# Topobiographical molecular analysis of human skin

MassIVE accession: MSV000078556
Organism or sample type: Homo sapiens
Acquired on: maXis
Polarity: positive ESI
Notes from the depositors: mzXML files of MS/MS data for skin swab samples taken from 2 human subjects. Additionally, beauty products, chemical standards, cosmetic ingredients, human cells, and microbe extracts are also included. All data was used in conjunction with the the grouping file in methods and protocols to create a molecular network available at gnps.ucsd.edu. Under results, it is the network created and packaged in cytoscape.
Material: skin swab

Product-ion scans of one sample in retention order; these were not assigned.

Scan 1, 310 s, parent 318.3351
strong (>30%): 316.3210
medium (5-30%): 105.0294 106.0375 106.0880 109.1011 114.0999 125.1309 149.0602 150.0640 185.0657 187.1543 205.0560 223.1689 252.2568 253.1544 271.1346 275.1205 279.1288 280.2330 282.2852 283.2853 287.8899 289.0989 300.2888 300.7800 301.2091 301.2900

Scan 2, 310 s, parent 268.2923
strong (>30%): 91.0515 107.0845 135.0786 169.0500 178.0550 211.1953 214.0748 227.0818 236.0887 245.0992
medium (5-30%): 105.0705 110.9762 125.0926 128.9890 132.0248 133.0627 144.9873 147.0391 149.0617 160.0474 161.0577 167.0395 179.0583 183.0614 187.0482 193.0648 202.0689 205.0589 224.0847 236.2004 246.0833 251.1971 252.1557 253.1797 254.0505 254.0951

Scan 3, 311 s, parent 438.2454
strong (>30%): 99.0372 123.0092 134.1027 136.0798 141.0922 153.0939 173.9895 179.0004 203.0790 229.1158 235.1685 257.0764 263.0692 268.1600 280.1860 288.1428 291.1647 297.1631 302.1055 305.1648 317.1700 321.0486 335.1768 341.2431 355.2607 361.2180 365.2385 379.2128 392.2435 393.6939 419.2908 421.2895 423.3107 435.2762 436.2294 436.2820

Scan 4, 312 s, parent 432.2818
strong (>30%): 119.0852 135.0788 415.2124
medium (5-30%): 84.9212 91.0564 103.0523 105.0663 107.0876 111.0462 121.0389 127.0396 130.0559 133.0618 173.1250 177.0556 184.0875 197.1331 207.1280 209.2194 222.1184 228.0815 233.0752 235.2080 267.1546 274.1678 277.1067 281.1351 296.2279 308.1624 311.1645 340.9454 387.0428 414.3098 416.2083 417.2093 419.2946

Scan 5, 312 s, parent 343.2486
strong (>30%): 105.0324 163.0752
medium (5-30%): 95.0824 99.0809 104.9808 109.1030 121.1045 125.0952 137.0956 137.1336 141.0684 143.1043 147.1188 155.1060 156.1124 164.0791 165.0920 169.1221 171.1021 172.1025 181.1228 183.1011 189.1096 201.1172 207.1080 209.0641 209.1118 227.1257 230.0616 233.0874 265.0205 309.1895 311.0628 325.1985 326.2025
weak (<5%): 151.1174

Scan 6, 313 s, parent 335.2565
strong (>30%): 149.0596 150.0631 195.1004 333.1682 333.2055
medium (5-30%): 115.0554 125.0974 136.0855 137.1359 142.0099 151.0392 151.1125 151.1467 155.1005 191.0338 198.1478 229.1909 233.2179 235.0830 247.1642 250.1545 265.1759 275.1882 281.2351 293.2548 294.1680 295.1563 295.1919 297.1664 309.2489 311.1855 315.1475 315.1934 318.2329 319.1878 319.2126

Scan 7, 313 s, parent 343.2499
strong (>30%): 105.0338 163.0752 308.2920
medium (5-30%): 91.0526 95.0882 106.0360 107.0373 107.0759 109.0698 125.0196 137.0929 164.0799 171.1029 183.1015 191.1107 193.1446 199.1145 200.0584 205.0671 209.0957 209.1532 228.2437 241.1439 260.1724 278.2828 291.1866 303.1498 306.1831 306.2820 309.2104 309.2986 324.2305 326.2133 326.2999 326.3283 341.2686

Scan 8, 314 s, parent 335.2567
strong (>30%): 106.0377 126.1002 149.0578 150.0620 151.0636 151.1101 153.0910 179.0029 181.1294 195.1144 199.1398 201.1483 205.1184 205.1583 258.1325 262.1025 266.0120 267.0475 280.1226 292.2070 297.0465 301.1798 311.0734 313.1494 315.3205 317.2144 319.2146 320.2829 333.2023 333.2719

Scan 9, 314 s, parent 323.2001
strong (>30%): 321.1077
medium (5-30%): 105.0700 115.0552 128.0603 131.0477 133.0634 151.0756 176.0831 177.0855 185.0916 216.1190 259.1685 279.1384 281.1129 307.1864 308.2947 321.2020
weak (<5%): 102.0476 116.0616 122.0341 132.0508 167.0666 179.1049 181.0663 191.0741 192.0878 201.0862 212.0908 215.1480 227.1042 230.1318 260.2003 263.1110 285.2771 306.1797 321.2479

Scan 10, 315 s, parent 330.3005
strong (>30%): 149.0594
medium (5-30%): 95.0456 105.0327 109.0975 111.1152 123.1216 127.0800 131.0840 139.1103 147.1137 150.0642 151.1113 159.1154 163.0716 175.1480 178.1261 179.1439 181.0999 183.0989 185.1212 194.1574 195.1367 205.0757 211.1334 223.1687 239.0659 249.2151 251.0264 251.2091 253.1953 261.1962 277.2177 278.2178 279.2282 295.2251 311.0523

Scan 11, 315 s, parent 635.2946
strong (>30%): 321.1098
medium (5-30%): 99.0411 105.0698 119.0891 129.0692 131.0874 142.0706 145.0988 157.1016 163.1104 197.0852 199.1202 199.1482 240.1617 259.1684 260.1746 319.1901 319.7174 321.2083 322.1132 323.1133 335.1721 337.1010 337.2426 365.1370 431.2345 500.2539 517.2899 531.3239 559.2762 560.2897 608.0571 615.3928 632.3884 632.4348 633.4285

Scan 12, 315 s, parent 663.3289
strong (>30%): 321.1096 365.1353
medium (5-30%): 111.0808 145.0997 161.0979 202.0743 220.1434 227.1247 245.1451 252.9992 268.8767 284.1772 308.1647 319.1666 321.2114 322.1115 322.1966 334.8456 337.1015 344.3182 349.1187 365.2292 366.1434 377.2715 393.6898 419.1319 423.0856 425.2396 436.7393 443.1619 514.6909 609.3276 642.3731 645.9106 661.3503 661.3942

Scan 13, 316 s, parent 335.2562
strong (>30%): 92.0572 109.0636 121.0994 149.0591 149.0979 150.0611 191.0558 195.1374 197.1276 218.0009 221.1165 223.0707 233.1543 236.0046 239.0875 241.0746 252.1207 255.8090 271.1572 280.2025 280.2391 283.2127 284.0163 284.1839 285.0963 295.1852 300.1663 301.2151 303.1534 314.0684 318.1692 319.2376 321.2123 333.1804 333.2034 333.2829

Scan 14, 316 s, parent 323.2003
strong (>30%): 321.1091 321.2043
medium (5-30%): 99.0827 115.0501 135.0853 137.1290 145.0614 155.1062 165.1227 169.0446 169.0757 177.0874 218.1096 218.1683 287.1614 321.2622
weak (<5%): 130.0627 136.0902 149.1392 153.0521 157.0579 176.0887 195.1172 200.9763 223.0915 226.2805 230.1251 235.1654 261.2245 269.1800 278.0499 279.2083 289.2102 304.1513 308.2921 321.1576

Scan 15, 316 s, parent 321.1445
strong (>30%): 95.0863 151.1101 163.9826 165.0895 179.1493 181.0384 193.0563 193.1585 205.0900 205.1612 241.0808 249.1085 251.0674 259.1462 267.2327 280.1659 281.2853 286.1817 287.2052 289.1809 294.3455 295.0865 318.3253 319.1346 319.1848 319.2483
medium (5-30%): 111.0494 199.0389 247.1667 265.2926 301.2211 319.2874

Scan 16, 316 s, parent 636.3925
strong (>30%): 199.1479 259.1671 319.1888 321.1083 559.2717 560.2734
medium (5-30%): 91.0507 105.0677 117.0683 129.0697 130.0809 131.0847 132.9837 135.1155 142.0739 143.0796 154.0943 157.1007 167.0445 213.0881 219.0650 237.0198 260.1719 261.1781 290.9237 320.1946 321.2037 335.1757 337.1006 339.1453 379.2083 417.0828 440.2355 452.4690 499.2474 561.2787

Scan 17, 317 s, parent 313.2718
strong (>30%): 149.0581 277.2152 295.2256
medium (5-30%): 105.0322 109.0989 111.1164 127.1159 141.0898 149.0979 151.1052 157.0850 163.0710 165.1277 171.1035 179.1412 185.0871 187.1378 197.1192 200.1597 201.0694 205.1612 213.0939 229.0375 233.1239 243.1599 245.0735 247.1916 265.2208 274.1679 276.9999 278.2556 279.2311 281.2133 293.2032 294.2114 296.2258

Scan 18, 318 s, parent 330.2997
strong (>30%): 105.0337 149.0587 277.2144
medium (5-30%): 91.0526 107.0834 119.0804 123.1172 129.0646 145.0997 147.1113 150.0649 151.1118 155.1142 159.1204 163.1435 171.1120 173.1127 176.1124 177.1298 179.1014 183.1043 193.1226 195.0172 199.1371 201.1602 229.0676 242.2027 267.0800 294.2090 295.0383 295.2281 297.2437 299.0993 323.1931 328.1880 330.3044

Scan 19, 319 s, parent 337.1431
strong (>30%): 335.2191
medium (5-30%): 95.0456 110.9761 113.0531 130.0763 131.0874 143.0877 149.0979 151.0343 157.1053 161.0853 171.1165 172.1402 195.1005 239.1152 252.1208 265.1348 298.2265 317.2044 319.1772 325.1227 335.1796

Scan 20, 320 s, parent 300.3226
strong (>30%): 282.2790
medium (5-30%): 252.2675 253.2710 283.2829
weak (<5%): 264.2704

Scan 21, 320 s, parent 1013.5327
strong (>30%): 91.0546 121.0631 122.0650 127.0734 129.0660 141.0993 147.1211 171.1140 179.1148 187.1080 206.1087 209.1333 221.1308 261.1572 262.1606 265.1632 273.1644 286.1651 323.2327 337.1273 473.2619 571.2755 593.2798 594.2601 600.3403 708.2908 713.3217 714.3130 737.2133 773.3404 774.3304 796.7722 845.7299 894.3863 1009.4675 1011.4002

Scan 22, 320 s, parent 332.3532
strong (>30%): 105.0325 149.0589
medium (5-30%): 109.1011 150.0618 277.2151 278.2206 295.2297 330.2964
weak (<5%): 106.0715 119.0818 119.1000 125.0908 135.1039 135.1224 139.1106 148.1236 150.1341 153.0940 174.9797 175.1007 189.1670 196.1407 211.1372 226.1012 229.0677 232.8175 251.0644 257.0923 267.2101 279.1121 279.2250 281.2354 288.0990 296.2320 312.1862 315.1532

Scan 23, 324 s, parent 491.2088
strong (>30%): 334.0959
medium (5-30%): 105.0336 149.0601 335.0987 475.1058
weak (<5%): 106.0351 178.9995 249.0413 267.0586 301.0360 336.0968 371.0793 389.0909 476.1093 489.2804

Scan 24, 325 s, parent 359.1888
strong (>30%): 105.0331 149.0597
medium (5-30%): 150.0628 163.0749
weak (<5%): 106.0372 137.0952 147.1162 164.0787 171.1053 179.0030 205.1185 205.1584 209.1527 283.1760

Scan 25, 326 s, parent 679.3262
strong (>30%): 337.1030 365.1349
medium (5-30%): 338.1122 366.1418 366.1983
weak (<5%): 107.0855 109.0678 112.0511 115.9337 121.0653 125.9306 141.1111 146.1027 209.1103 239.0907 241.1457 274.1976 280.0928 283.0321 287.1817 294.2501 363.1814 365.2353 365.6871 367.2102 389.2603 450.2134 493.2976 510.2575 540.7611 581.1887 625.3865 633.3969 641.4313 662.4025 676.3807

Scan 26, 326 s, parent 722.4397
strong (>30%): 143.0822 225.1619 285.1843 345.2073 346.2086 405.2239 406.2307 645.3132 646.3124 647.3098
medium (5-30%): 95.0857 105.0696 117.0739 121.1017 125.1019 128.0622 129.0709 130.0600 131.0874 141.0650 143.1068 145.1007 155.0862 156.0901 169.1043 183.1186 186.1355 207.1310 225.1046 261.1795 339.2112 363.2234 411.2340 434.2456 525.2661 585.2972

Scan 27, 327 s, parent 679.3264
strong (>30%): 337.1034 365.1349
medium (5-30%): 338.1072 363.2430 366.1368 367.1365
weak (<5%): 143.0826 159.0878 167.1113 189.1232 193.1198 198.1367 201.1286 211.1335 219.2121 227.1268 231.0792 260.1523 261.1120 278.1428 293.8476 294.9803 321.1803 335.2180 338.2012 339.1087 347.1652 362.2256 363.1999 371.1214 397.2326 497.7411 505.3447 631.3093 677.3612 677.4070

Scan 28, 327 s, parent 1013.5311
strong (>30%): 129.0669 135.0807 141.0700 143.0828 167.0920 169.0983 181.1002 185.0963 237.1208 247.1432 249.1555 255.1382 261.1613 331.1991 332.1984 391.2236 653.2896 714.3155 773.3307 953.4166 1009.4617 1010.4692 1011.5958
medium (5-30%): 186.1246 205.0995 221.1317 313.9944 358.2198 451.2463 473.2271 531.0489 594.2792 713.3145 774.3356 775.3502 833.3503

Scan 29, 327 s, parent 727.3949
strong (>30%): 95.0839 129.0686 131.0869 143.0849 155.0840 197.1284 225.1635 285.1814 647.3297
medium (5-30%): 105.0707 115.0526 116.0611 117.0701 118.0823 119.0869 128.0629 133.1005 145.1031 157.1015 170.1062 171.1154 172.1219 207.1396 226.1639 345.2070 416.0650 427.2081 434.0819 487.2320 544.1089 547.2414 631.5441 646.3116 668.2850 713.4561 724.3446

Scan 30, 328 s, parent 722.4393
strong (>30%): 225.1618 285.1825 345.2027 645.3073 646.3112
medium (5-30%): 105.0700 116.0600 131.0856 141.0683 144.0914 145.1034 147.1150 155.0826 157.1034 168.0931 170.1102 171.1204 183.1186 197.1315 201.0440 286.1835 337.1030 346.2038 355.2253 365.1352 405.2274 411.2452 450.6690 465.2430 465.2805 525.2695 543.2581 549.0782 585.2899 647.3105 720.4384

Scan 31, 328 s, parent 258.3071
strong (>30%): 105.0323 163.0745
medium (5-30%): 104.9788 106.0337 125.0961 127.1092 135.0437 153.1209 164.0788 180.0846 186.0975 189.1150 203.0251 203.1753 210.1913 211.1335 221.2599 225.0379 225.1884 229.0736 239.0967 239.1213 240.1278 240.2695 241.1919 241.2691 248.2493 249.1241 249.9250

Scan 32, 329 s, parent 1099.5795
strong (>30%): 107.0855 143.0873 167.0848 181.0961 221.1296 223.1064 227.1350 231.1179 234.1268 251.1462 271.1484 278.1594 303.1742 307.1547 357.2219 358.2197 435.2573 477.2624 478.2578 537.2846 559.2635 619.2938 620.2997 679.3025 739.3257 740.3426 799.3499 800.3495 859.3654 919.3896 957.4460 979.4131 980.4174 1039.4269 1095.4991 1096.5234

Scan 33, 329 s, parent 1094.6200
strong (>30%): 105.0708 115.0533 117.0677 131.0860 141.0702 143.0822 145.1014 167.0835 169.0981 171.1119 181.1009 193.1027 201.1286 206.1026 207.1169 209.1261 211.1161 213.1230 219.1131 221.1299 231.1169 247.1441 257.1393 262.1638 265.1574 272.1521 417.2447 478.2718 538.2762 657.3300 679.3080 859.3699 957.4274 958.4442 1017.4488 1018.4444

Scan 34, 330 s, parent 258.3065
strong (>30%): 105.0344 117.0668 149.0955 151.1125 157.0529 159.1053 162.1317 163.0742 164.0766 165.1278 171.1346 181.1160 203.1774 240.2272

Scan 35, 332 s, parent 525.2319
strong (>30%): 98.9878 105.0677 143.1055 144.1051 146.1147 149.0628 161.1374 175.1086 179.0748 179.1174 187.1107 203.1867 227.1674 233.1118 238.1815 246.1861 249.1870 252.1524 261.1161 271.1704 276.9338 288.1394 290.2108 303.6904 337.2842 365.1344 378.1604 409.1564 471.3377 473.3537 488.3585 489.2915 522.3063 523.3077 523.3217 523.3410

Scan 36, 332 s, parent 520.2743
strong (>30%): 149.0596 193.0861 293.1007
medium (5-30%): 87.0062 105.0322 106.0372 143.1073 150.0638 155.0213 163.0759 166.9161 183.1097 193.1531 205.0844 209.1246 219.1327 221.1188 223.1302 255.0623 267.1360 268.1144 284.1572 294.1085 297.1871 323.1456 323.1933 337.1254 337.2367 338.1263 370.6696 408.7439 413.2140 491.8092 498.4869 498.9886 517.3499

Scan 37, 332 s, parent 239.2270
strong (>30%): 105.0331 163.0757
medium (5-30%): 95.0869 105.0684 109.0785 110.1106 111.1134 121.1025 124.1231 125.0941 133.1019 137.1337 139.1120 147.1162 149.0591 151.0784 164.0752 165.1279 170.1270 179.1015 179.1786 183.0344 195.1978 196.0850 202.0885 203.1792 204.1799 204.2055 205.1954 212.1952 219.2093 222.1926 224.2007 237.1822
weak (<5%): 200.2007 221.1857

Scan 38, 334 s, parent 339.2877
strong (>30%): 337.1046
medium (5-30%): 337.2343
weak (<5%): 101.0578 110.0334 111.0892 132.9700 148.1236 150.1365 163.0729 163.1080 169.1016 189.1178 192.0961 195.0978 200.1275 207.0709 207.0938 224.0221 224.1223 230.2006 261.2246 298.1442 303.2401 306.8482 308.8367 317.1812 318.1729 319.2271 323.0717 336.9373

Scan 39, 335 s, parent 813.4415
strong (>30%): 143.0864 185.1312 195.1163 251.1779 311.1988 312.2022 373.2362 433.2531 513.2407 514.2345 733.3702 811.3404
medium (5-30%): 107.0464 115.0512 121.0959 128.0614 131.0829 151.0747 155.0849 183.1116 193.0508 238.1508 259.1612 261.1121 287.1952 289.1427 293.1959 296.3582 371.2326 461.2663 471.2247 502.2852 537.3772 549.6563 711.5434 811.3857

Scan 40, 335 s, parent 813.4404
strong (>30%): 117.0702 119.0847 129.0695 145.1017 155.0794 169.0974 181.1010 183.1171 195.1189 225.1513 251.1789 273.1482 311.2011 431.2361 433.2659 453.2221 542.2692 809.3992 810.4132 811.3521
medium (5-30%): 92.0582 95.0495 157.1021 164.0819 373.1985 433.4008 451.2095 513.2402 514.2389 528.6598 573.2620 634.2789 732.2330 732.3517 763.2966 811.3941
